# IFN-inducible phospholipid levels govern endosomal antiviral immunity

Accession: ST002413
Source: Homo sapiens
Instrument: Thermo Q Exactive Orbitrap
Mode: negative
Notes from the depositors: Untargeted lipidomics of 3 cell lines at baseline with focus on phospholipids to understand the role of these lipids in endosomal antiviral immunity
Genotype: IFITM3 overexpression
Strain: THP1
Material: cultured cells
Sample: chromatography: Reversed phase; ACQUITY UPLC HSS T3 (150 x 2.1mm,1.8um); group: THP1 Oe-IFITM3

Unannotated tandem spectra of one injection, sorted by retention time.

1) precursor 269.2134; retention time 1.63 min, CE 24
# ProductMz,Abund
269.214,100
59.012,57
186.939,43
267.233,27
176.947,17
122.118,16
227.968,16
120.011,15
97.995,15
50.038,10

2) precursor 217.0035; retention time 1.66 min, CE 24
# ProductMz,Abund
59.013,100
174.992,57
217.003,48
96.968,26
78.958,10
198.918,7
60.016,4
175.995,2
215.011,2
128.851,2
92.075,2
162.909,2
140.058,2

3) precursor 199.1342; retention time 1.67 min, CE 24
# ProductMz,Abund
199.134,100
59.013,96
78.958,86
155.902,39
91.998,20
194.968,18

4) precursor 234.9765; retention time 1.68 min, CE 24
# ProductMz,Abund
59.013,100
191.984,8
207.952,4
234.978,3
208.951,2
175.962,2
190.988,1

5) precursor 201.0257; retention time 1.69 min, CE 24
# ProductMz,Abund
59.013,100
201.026,24
199.170,15
157.035,8
78.958,6
199.134,6
116.928,4
155.902,4
60.016,3
159.014,2
195.081,2

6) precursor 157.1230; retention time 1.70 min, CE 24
# ProductMz,Abund
157.123,100
59.013,48
115.920,20
96.968,18
130.040,7
139.076,7
116.928,5
113.096,5
99.924,5
78.958,5
75.992,4
113.059,4
100.932,4
113.925,3
50.977,3
59.035,3

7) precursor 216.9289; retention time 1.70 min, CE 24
# ProductMz,Abund
59.013,100
174.992,51
96.968,18
78.958,6
215.010,2
198.918,2
148.874,1
117.992,1
62.951,1

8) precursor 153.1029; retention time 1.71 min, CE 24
# ProductMz,Abund
95.060,100
59.012,79
96.968,68
118.899,59
153.103,52
65.997,52
81.045,47
151.051,45
136.016,41
67.029,40
120.896,36
151.087,35
78.958,34
92.077,33
92.072,30
90.966,24
80.049,23
111.946,22

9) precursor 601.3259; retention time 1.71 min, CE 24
# ProductMz,Abund
601.325,100
431.229,83
187.098,53
152.997,33
174.077,28
187.114,28
63.983,27
145.947,25

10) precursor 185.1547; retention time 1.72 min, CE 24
# ProductMz,Abund
185.154,100
159.015,29
59.012,13
141.128,13
141.091,12
183.101,11
141.821,9

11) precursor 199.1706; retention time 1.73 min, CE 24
# ProductMz,Abund
199.170,100
59.013,31
78.958,23
155.902,10
156.894,9
155.143,7
172.038,7

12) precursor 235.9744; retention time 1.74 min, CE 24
# ProductMz,Abund
59.013,100
191.984,7
235.974,3
207.953,3
60.016,3
209.949,2
78.958,1
208.950,1
190.986,1

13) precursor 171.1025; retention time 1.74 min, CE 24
# ProductMz,Abund
171.102,100
127.112,24
89.023,16
78.958,12
127.075,11
97.065,9
71.049,9
144.056,9
65.013,8
107.994,7
85.013,7
65.042,7

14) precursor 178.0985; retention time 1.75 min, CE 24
# ProductMz,Abund
96.968,100
59.013,80
78.958,36
178.098,33
120.056,14
92.928,12
89.924,10
90.932,8
91.920,7
158.925,5
165.084,4
161.046,4
90.923,4
60.016,3
75.081,3
52.026,3

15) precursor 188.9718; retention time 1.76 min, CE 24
# ProductMz,Abund
159.014,100
160.976,89
59.012,52
161.012,35
143.019,22
188.972,21
160.016,21
105.045,19
144.999,15
118.040,12
77.902,11
55.979,10

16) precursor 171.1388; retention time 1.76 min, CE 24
# ProductMz,Abund
171.138,100
127.112,45
78.958,17
89.023,16
144.055,13
71.049,12
169.086,12

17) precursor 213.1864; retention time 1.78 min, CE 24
# ProductMz,Abund
213.186,100
78.958,32
180.859,21
168.920,16
179.859,12
169.918,11
59.012,8
182.861,6
211.170,5

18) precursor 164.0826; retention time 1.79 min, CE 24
# ProductMz,Abund
96.968,100
164.082,21
78.958,18
138.055,17
118.923,15
90.922,12
115.920,11
121.028,10
162.019,10
105.044,9
106.040,9
121.051,9
83.024,8
117.946,8
59.013,8
91.930,7

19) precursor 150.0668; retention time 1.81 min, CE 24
# ProductMz,Abund
118.899,100
65.013,92
136.016,81
65.997,80
150.066,50
109.039,48
133.076,28
92.024,26
108.056,26
80.049,25
91.029,24
66.033,24
66.029,19
91.994,18
69.902,16
63.997,14

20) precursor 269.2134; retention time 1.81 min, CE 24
# ProductMz,Abund
269.214,100
59.012,52
186.939,19
58.932,15

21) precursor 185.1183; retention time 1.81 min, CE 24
# ProductMz,Abund
185.118,100
159.014,26
59.012,22
183.115,19
141.092,18
116.927,17
177.142,13

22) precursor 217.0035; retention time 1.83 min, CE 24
# ProductMz,Abund
59.013,100
174.992,54
217.003,52
96.968,18
78.958,5
198.918,4
60.016,3
118.869,2

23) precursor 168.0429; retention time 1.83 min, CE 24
# ProductMz,Abund
78.958,100
125.071,10
109.039,10
125.096,8
123.080,6
83.023,5
59.013,5
58.028,5

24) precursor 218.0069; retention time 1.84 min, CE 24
# ProductMz,Abund
59.013,100
174.992,56
96.968,17
78.958,5
218.007,5
60.016,4
175.996,3

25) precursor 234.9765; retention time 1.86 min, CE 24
# ProductMz,Abund
59.013,100
191.984,9
207.952,4
208.952,3
190.986,2
234.976,2
175.963,1

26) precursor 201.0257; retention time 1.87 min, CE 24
# ProductMz,Abund
59.013,100
201.025,25
199.170,13
157.035,9
199.134,5
78.958,5
155.902,3
116.928,3
60.016,2
159.894,2
159.014,2

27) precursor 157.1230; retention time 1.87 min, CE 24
# ProductMz,Abund
157.123,100
59.013,29
115.919,28
113.096,11
96.968,10
78.958,8
100.932,7
113.925,7
116.927,6
99.925,6
98.938,4
155.108,4
149.188,3
147.959,3
139.076,3
114.933,3
113.059,3
88.903,3

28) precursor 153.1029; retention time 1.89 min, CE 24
# ProductMz,Abund
95.060,100
65.997,69
120.896,64
59.013,63
118.899,52
78.958,45
153.102,44
96.968,42
81.045,41
67.029,27
63.055,23

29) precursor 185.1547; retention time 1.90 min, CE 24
# ProductMz,Abund
185.154,100
159.015,39
141.128,13
183.139,12
59.012,11
141.092,10
78.958,10
139.902,8
57.080,7

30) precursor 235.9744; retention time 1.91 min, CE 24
# ProductMz,Abund
59.013,100
191.984,7
207.952,4
235.975,2
60.016,2
208.952,2
209.949,2
78.958,1

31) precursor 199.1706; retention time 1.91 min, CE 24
# ProductMz,Abund
199.170,100
59.012,52
78.958,27
196.896,9
197.155,8
155.902,7
181.923,7
155.108,7
68.925,6
81.079,6
89.957,6
188.914,6
86.998,6

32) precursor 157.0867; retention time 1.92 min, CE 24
# ProductMz,Abund
157.087,100
115.920,93
59.012,85
113.096,41
96.968,39
100.933,24
78.958,22
99.925,17
113.925,16
116.928,15
130.040,11
85.064,11
57.033,10
71.012,9

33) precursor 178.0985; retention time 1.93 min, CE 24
# ProductMz,Abund
59.013,100
96.968,87
178.098,36
78.958,34
120.055,17
90.932,14
89.924,11
91.920,10
92.928,10
90.922,9
158.925,5
91.930,5
91.029,5
133.978,4
107.035,4
150.111,4
124.043,4
76.969,3

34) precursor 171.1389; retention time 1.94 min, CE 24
# ProductMz,Abund
171.138,100
127.112,46
59.013,18
127.075,16
89.023,15
57.033,11
140.113,10
132.888,10
82.059,10
52.003,10
73.983,9

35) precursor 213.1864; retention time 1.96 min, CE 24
# ProductMz,Abund
213.186,100
78.958,34
180.859,25
168.921,20
59.013,14
169.918,14
211.171,9
178.856,7
107.916,6
78.897,5

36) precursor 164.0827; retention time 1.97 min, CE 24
# ProductMz,Abund
96.968,100
121.028,29
138.055,25
105.045,21
90.922,21
164.082,19
118.923,16
142.924,16
120.056,15
115.919,14
106.040,13
83.024,13
78.957,12
119.049,11
59.012,11
162.020,10
91.930,9
117.946,8

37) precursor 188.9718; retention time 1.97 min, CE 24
# ProductMz,Abund
159.014,100
160.976,88
59.013,60
160.015,29
161.012,25
143.019,21
187.010,21
188.971,19
78.958,14
105.045,13
163.088,12
98.988,11
93.126,11
103.110,11
130.040,10
60.003,8

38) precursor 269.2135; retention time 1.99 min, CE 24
# ProductMz,Abund
269.213,100
59.012,69
267.233,19
58.901,12
61.994,11

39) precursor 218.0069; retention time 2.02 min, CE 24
# ProductMz,Abund
59.013,100
174.992,47
96.968,13
218.007,3
78.958,2
198.918,2
60.016,2
118.102,2

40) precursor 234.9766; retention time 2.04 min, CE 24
# ProductMz,Abund
59.013,100
191.983,9
207.952,4
234.977,2
208.952,2
190.987,2
175.963,2
60.016,1

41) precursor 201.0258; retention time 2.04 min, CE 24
# ProductMz,Abund
59.013,100
201.025,27
199.170,13
157.035,13
199.134,5
78.958,4
60.016,3
155.901,2
159.893,2
116.927,2
159.015,2

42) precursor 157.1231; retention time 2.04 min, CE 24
# ProductMz,Abund
157.123,100
59.013,26
115.920,25
96.968,10
116.927,9
113.096,9
100.932,6
78.958,6
97.065,4
130.040,4
99.925,4
113.925,4
80.041,3
139.075,3
123.120,3
139.146,3
138.974,3

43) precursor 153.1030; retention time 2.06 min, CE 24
# ProductMz,Abund
95.060,100
153.103,49
81.044,38
65.997,38
118.899,38
151.088,33
59.012,30
96.968,27
119.899,23
142.171,20
67.029,18
57.033,17
68.013,17
117.988,17

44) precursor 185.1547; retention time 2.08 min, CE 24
# ProductMz,Abund
185.155,100
159.014,41
59.013,25
141.091,21
183.139,17
141.128,13
136.168,11
81.911,11

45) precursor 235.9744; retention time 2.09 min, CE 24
# ProductMz,Abund
59.013,100
191.984,6
207.952,3
60.016,2
235.976,2
208.951,2
209.949,1
78.958,1

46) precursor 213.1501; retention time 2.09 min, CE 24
# ProductMz,Abund
213.151,100
180.859,83
78.958,76
168.920,72
169.917,39
59.012,35
179.859,24
152.890,19
177.077,18

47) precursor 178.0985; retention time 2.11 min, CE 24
# ProductMz,Abund
59.013,100
96.968,69
178.098,36
78.958,24
120.056,16
89.924,13
90.932,12
92.928,11
90.922,9
91.920,8
91.029,4
73.040,3

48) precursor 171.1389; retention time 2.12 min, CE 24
# ProductMz,Abund
171.138,100
127.112,37
144.999,16
59.013,15
108.061,10
144.962,8
57.033,8
55.993,8
78.042,8

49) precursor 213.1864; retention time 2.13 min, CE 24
# ProductMz,Abund
213.186,100
78.958,26
180.859,23
168.921,15
59.012,10
179.858,8
169.919,7
170.916,7
179.890,6
64.900,5

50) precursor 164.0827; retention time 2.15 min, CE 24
# ProductMz,Abund
96.968,100
121.028,39
164.083,28
105.045,24
90.922,21
119.962,20
106.040,19
121.051,19
138.055,19
115.920,18
151.952,18
120.056,17
137.024,17
59.012,13
161.894,13
78.958,12
65.013,12
83.024,11

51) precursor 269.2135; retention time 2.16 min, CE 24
# ProductMz,Abund
269.213,100
59.012,53
187.009,25
101.069,14
69.909,14
62.965,11

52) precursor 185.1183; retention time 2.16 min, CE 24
# ProductMz,Abund
185.118,100
141.091,26
59.012,17
183.139,16
82.887,11
72.023,9

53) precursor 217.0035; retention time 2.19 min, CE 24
# ProductMz,Abund
59.013,100
174.992,51
217.003,48
96.969,10
78.957,3
175.995,2
60.016,2
215.011,2
136.850,1
78.910,1

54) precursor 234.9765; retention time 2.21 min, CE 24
# ProductMz,Abund
59.013,100
191.983,9
207.952,3
234.978,3
208.951,2
175.963,2
60.016,1

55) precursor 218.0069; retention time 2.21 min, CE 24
# ProductMz,Abund
59.013,100
174.992,53
96.968,13
78.958,5
218.006,5
132.055,4
175.996,3
116.928,3
60.016,3
152.172,2
140.892,2
95.879,2

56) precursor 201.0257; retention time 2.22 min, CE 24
# ProductMz,Abund
59.013,100
201.026,27
199.170,12
157.035,9
78.957,4
199.134,3
159.014,3
159.893,2
177.934,2
116.927,2
60.016,2
155.144,1
134.118,1
148.886,1
118.895,1
109.011,1
102.910,1
53.895,1

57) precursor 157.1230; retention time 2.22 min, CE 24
# ProductMz,Abund
157.123,100
115.920,30
59.013,28
96.968,14
113.096,11
116.928,9
100.933,7
113.925,7
130.040,7
78.958,6
99.925,5
139.075,4
58.028,3

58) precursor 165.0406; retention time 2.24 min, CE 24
# ProductMz,Abund
149.009,100
165.040,32
96.968,13
150.008,12
74.989,7
138.055,5
121.028,5
105.045,4
93.000,4
106.040,4
78.958,4
162.892,3
59.012,3
90.922,3
91.021,2
120.056,2
83.024,2
119.961,2

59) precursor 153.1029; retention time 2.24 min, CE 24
# ProductMz,Abund
95.060,100
151.039,81
136.016,67
153.103,63
65.997,59
81.044,53
59.012,48
67.029,25
151.088,25
151.050,24
96.969,23

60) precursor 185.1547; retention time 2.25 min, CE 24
# ProductMz,Abund
185.154,100
159.014,54
59.013,26
168.075,13

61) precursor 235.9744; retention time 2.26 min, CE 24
# ProductMz,Abund
59.013,100
191.984,8
207.952,3
235.974,3
208.951,2
60.016,2
209.949,1
190.987,1

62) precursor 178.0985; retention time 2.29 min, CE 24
# ProductMz,Abund
59.013,100
96.968,57
178.099,37
78.958,22
120.056,15
90.932,14
89.925,12
92.928,12
91.920,11
71.012,6
90.922,6
91.930,4
139.884,4
83.023,4
93.044,4
176.082,4
149.072,4
60.040,3

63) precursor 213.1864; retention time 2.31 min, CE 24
# ProductMz,Abund
213.186,100
78.958,25
180.859,22
168.920,16
59.013,9
211.171,9
169.918,7
182.857,6
85.972,6
92.073,6
97.943,5
60.890,5

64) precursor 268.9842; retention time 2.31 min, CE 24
# ProductMz,Abund
59.012,100
268.984,47
267.234,31
187.009,23
224.925,22
115.022,21
163.085,18
169.055,18
140.947,17

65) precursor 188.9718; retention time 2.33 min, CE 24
# ProductMz,Abund
160.976,100
159.015,90
59.012,63
161.012,35
160.016,32
187.010,22
143.019,17
188.972,12
78.958,10
163.086,10
187.133,10
105.045,9
105.111,9
66.091,9
96.924,9

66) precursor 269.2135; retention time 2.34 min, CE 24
# ProductMz,Abund
269.215,100
59.012,53
187.010,18
267.233,17
174.999,16
73.010,11

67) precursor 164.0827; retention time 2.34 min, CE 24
# ProductMz,Abund
149.009,100
96.968,44
138.055,18
120.056,14
164.082,12
106.040,12
90.922,11
118.924,10
105.045,9
83.024,9
142.924,9
121.028,8
151.952,8
59.012,7
161.894,7
65.013,7
74.989,6
115.920,6

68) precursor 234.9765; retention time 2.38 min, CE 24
# ProductMz,Abund
59.013,100
191.984,7
207.952,4
208.951,3
234.978,2
175.962,1
190.986,1
131.972,1

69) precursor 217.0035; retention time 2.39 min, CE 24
# ProductMz,Abund
59.013,100
217.003,59
174.992,53
96.968,9
78.958,3
215.009,2
175.996,2
132.981,2
86.955,2
60.016,2

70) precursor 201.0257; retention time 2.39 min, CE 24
# ProductMz,Abund
59.013,100
201.025,28
199.170,12
157.035,11
199.134,5
159.014,4
159.894,3
116.927,2
60.016,2
155.903,2
158.036,2
78.958,2
102.053,2
77.947,1
131.828,1
93.880,1

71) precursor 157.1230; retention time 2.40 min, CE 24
# ProductMz,Abund
157.123,100
115.920,27
59.013,25
113.096,12
116.928,9
96.968,8
99.925,8
78.958,7
113.925,7
100.933,7
114.948,6
130.040,5
155.107,5
111.081,5
116.025,4
57.033,4
114.933,4
58.029,4

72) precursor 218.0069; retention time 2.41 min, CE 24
# ProductMz,Abund
59.013,100
174.992,54
96.968,8
218.007,5
78.958,3
175.995,3
60.016,3
132.982,2
207.862,2
61.017,2

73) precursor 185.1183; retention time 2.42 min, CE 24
# ProductMz,Abund
185.118,100
59.012,38
159.015,29
141.128,17
183.139,14
72.923,13
54.081,12

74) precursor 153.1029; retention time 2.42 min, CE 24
# ProductMz,Abund
95.060,100
81.044,79
59.012,76
153.103,54
65.997,41
67.029,40
96.055,29
151.087,26
136.016,24
147.174,22
151.040,22
65.013,22
148.070,21
109.039,20
